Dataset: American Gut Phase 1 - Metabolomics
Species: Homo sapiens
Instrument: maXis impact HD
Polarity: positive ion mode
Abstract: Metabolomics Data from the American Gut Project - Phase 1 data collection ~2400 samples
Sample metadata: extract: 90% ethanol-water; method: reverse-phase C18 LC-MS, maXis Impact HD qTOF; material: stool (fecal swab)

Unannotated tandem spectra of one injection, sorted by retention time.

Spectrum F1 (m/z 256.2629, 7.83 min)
256.264|999
187.040|94
195.081|83
207.072|83
229.134|70
170.079|48
175.050|46

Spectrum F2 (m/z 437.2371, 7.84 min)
437.235|999
98.983|469
116.994|104
435.330|54
255.921|43
267.181|38
378.402|38
145.967|35
156.080|28
419.371|27
269.176|24
89.058|23
434.372|23
180.983|22
374.894|19

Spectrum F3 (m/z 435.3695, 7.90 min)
98.983|999
433.297|87
435.370|81
267.169|66
187.972|60
116.993|57
284.249|56
169.190|47
183.116|47
307.167|45
341.282|41
433.193|41
417.316|36
399.282|35
75.043|33
325.109|33

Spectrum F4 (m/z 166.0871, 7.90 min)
124.086|999
125.072|174
83.928|92
123.040|90
84.046|87
148.091|76
149.071|69

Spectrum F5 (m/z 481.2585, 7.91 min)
481.257|999
311.298|121
131.066|88
460.758|85
479.246|85
123.115|82
437.369|82
228.979|80
115.109|77
226.211|74
147.113|71
159.094|65
229.185|59
98.983|56
463.420|50
311.791|47

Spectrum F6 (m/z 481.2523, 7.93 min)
479.273|999
294.086|885
479.226|828
479.530|742
435.343|685
278.179|628
240.888|599
270.155|599
307.101|543
389.176|514
449.358|514
462.397|514

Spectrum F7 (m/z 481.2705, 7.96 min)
463.398|999
479.264|803
173.069|720
479.373|720
94.934|557
142.959|557
266.201|524
479.454|524
359.349|475
188.188|458
239.155|409
162.109|393
479.198|393
171.114|327
173.152|327
466.427|295
479.337|278

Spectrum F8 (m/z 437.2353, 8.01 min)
98.983|999
437.238|711
340.318|42
327.320|40
435.336|33
182.153|32

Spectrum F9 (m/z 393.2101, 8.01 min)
393.211|999
340.860|115
151.098|92
123.080|74
355.191|61
353.283|59
177.944|43

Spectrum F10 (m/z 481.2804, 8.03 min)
163.056|999
479.295|860
209.107|767
222.074|743
308.299|743
298.115|558
173.154|534
285.179|534
479.078|534
365.259|511
199.870|465
479.543|465
479.361|442
291.233|395
349.210|395
463.393|395

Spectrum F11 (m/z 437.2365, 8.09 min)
98.983|999
437.236|723
116.995|137
435.225|46
435.383|39
100.986|34

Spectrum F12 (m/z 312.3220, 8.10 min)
312.326|999
209.191|100
310.304|73
143.047|71
285.717|71
84.078|66
222.087|66
140.069|61
254.175|59
220.864|54
133.102|46

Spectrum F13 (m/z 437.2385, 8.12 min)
98.983|999
437.235|819
114.130|32
268.169|32
170.196|30
180.998|30

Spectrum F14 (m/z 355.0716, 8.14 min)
331.302|999
332.302|286
117.074|222
313.296|158
131.084|149
295.298|122
102.093|110
121.066|110
214.108|107
349.314|100
355.072|91
149.099|88
331.703|88
118.070|85
161.089|79
286.029|79
111.112|76
278.969|76
107.051|73
113.076|73
97.047|67
285.005|67
252.150|64
333.296|64
77.008|61
271.239|61
315.276|58
330.060|58
135.079|55
353.218|55
353.250|55

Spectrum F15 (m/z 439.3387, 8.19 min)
437.237|999
439.341|828
100.988|113
98.985|97
436.445|36
215.090|31

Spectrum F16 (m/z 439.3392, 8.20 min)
439.337|999
437.236|797
98.985|94
199.103|40
332.997|40
437.157|38
127.107|35
100.988|28
425.350|25

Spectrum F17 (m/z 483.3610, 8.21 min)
481.261|999
483.368|759
389.250|34
117.088|33
381.250|31
481.339|31

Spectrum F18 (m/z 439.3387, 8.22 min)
437.236|999
439.340|414
98.984|158
100.986|46
116.999|36
379.174|35

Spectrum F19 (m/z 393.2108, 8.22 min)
393.211|999
168.040|67
167.036|65
254.055|62
107.083|59
125.060|59
336.310|59
271.154|49
391.242|49
391.305|49
391.343|49

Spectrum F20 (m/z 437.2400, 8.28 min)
437.235|999
98.984|989
267.167|51
403.811|33

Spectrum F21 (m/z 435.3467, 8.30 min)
98.983|999

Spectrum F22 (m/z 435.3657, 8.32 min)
98.984|999
116.992|169
267.180|57
433.297|36

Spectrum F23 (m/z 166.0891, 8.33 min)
124.086|999
148.080|125
125.073|119
83.059|74
84.046|68
111.089|54

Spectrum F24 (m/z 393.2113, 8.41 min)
393.207|999
149.023|292
109.099|116
391.305|64
124.077|62
167.038|62
240.192|62
151.150|57
196.124|57
309.114|54
391.158|52
133.083|47

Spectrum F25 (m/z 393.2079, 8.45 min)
393.208|999
149.020|125
391.155|52
319.264|41
333.297|38
109.102|36
167.028|31

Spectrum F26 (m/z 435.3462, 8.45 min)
98.983|999
116.993|83
267.170|80
433.304|41
198.988|35
198.019|34

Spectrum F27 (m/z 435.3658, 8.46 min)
98.983|999
116.993|99
267.172|86
433.300|46

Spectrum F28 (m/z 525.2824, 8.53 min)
525.290|999
523.588|76
522.604|62
523.192|48
522.644|47
85.100|45
188.905|40
379.855|40
496.823|40
271.109|36
407.293|36
182.893|33
313.222|31
190.899|29
385.272|29

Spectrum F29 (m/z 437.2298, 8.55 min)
98.983|999
437.236|613
116.995|57
80.973|35

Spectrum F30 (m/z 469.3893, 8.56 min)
469.384|999
231.209|50
451.446|50
353.212|48
376.940|46
264.269|43
467.363|39
437.206|36
234.144|32
466.543|32
147.113|30
267.175|30
284.815|29

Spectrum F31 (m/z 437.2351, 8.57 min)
98.983|999
437.236|560
116.993|54

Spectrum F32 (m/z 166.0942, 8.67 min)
166.097|999
124.086|572
125.087|69
148.086|35
84.061|34
135.052|24

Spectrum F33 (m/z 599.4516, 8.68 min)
599.449|999
115.110|137
596.600|113
181.958|105
117.090|91
244.165|88
165.095|78
215.005|78
588.936|78
597.851|78
287.148|76
117.054|73
300.022|73
505.333|73
214.157|71
308.224|69
312.298|69
330.742|69
530.324|69
179.179|64
101.096|61
232.199|61
415.113|61
514.394|61
584.249|61
309.199|59
173.147|56
259.090|56
470.322|51
177.112|49
184.070|49
312.323|49
569.306|49
597.588|49
268.209|47
284.822|47

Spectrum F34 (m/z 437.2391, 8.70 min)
98.984|999
437.234|736
116.994|37

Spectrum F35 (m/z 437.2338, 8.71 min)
98.984|999
437.235|481
267.172|46

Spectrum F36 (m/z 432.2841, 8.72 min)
98.983|999
116.997|124
415.256|103
90.975|74
214.988|63
98.920|55
116.977|52
174.066|49
198.080|48
179.002|45
195.119|45
117.087|41
320.200|41
267.167|40
283.107|40
167.069|38
99.114|37
197.014|37
203.101|37
267.088|37
283.262|37
333.244|37
89.063|34
265.167|32
291.308|31
401.153|31

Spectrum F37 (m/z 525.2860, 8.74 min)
525.285|999
522.603|231
190.903|127
523.597|73
495.833|62
522.350|62
175.132|53
465.253|48
267.264|47
109.100|45
523.256|40
324.804|38
311.286|35
331.261|35
97.026|33
486.762|33
239.151|32
285.145|30
294.167|30
305.252|28
215.163|27

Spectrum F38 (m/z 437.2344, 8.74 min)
98.983|999
437.234|981
116.994|35

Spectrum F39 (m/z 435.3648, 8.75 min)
98.984|999
433.296|72
116.990|53
267.169|53

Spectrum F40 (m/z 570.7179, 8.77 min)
570.717|999
568.573|535
567.404|418
267.184|403
300.285|387
215.138|364
137.131|263
369.251|248
495.437|248
271.818|240
569.214|225
117.095|217
568.402|217
282.293|209
372.225|201
115.071|186
257.262|186
565.732|186
243.151|178
497.345|178
212.974|170
295.008|170
537.360|170
312.301|163
317.103|155
348.289|155
112.034|147
448.283|139
567.583|139
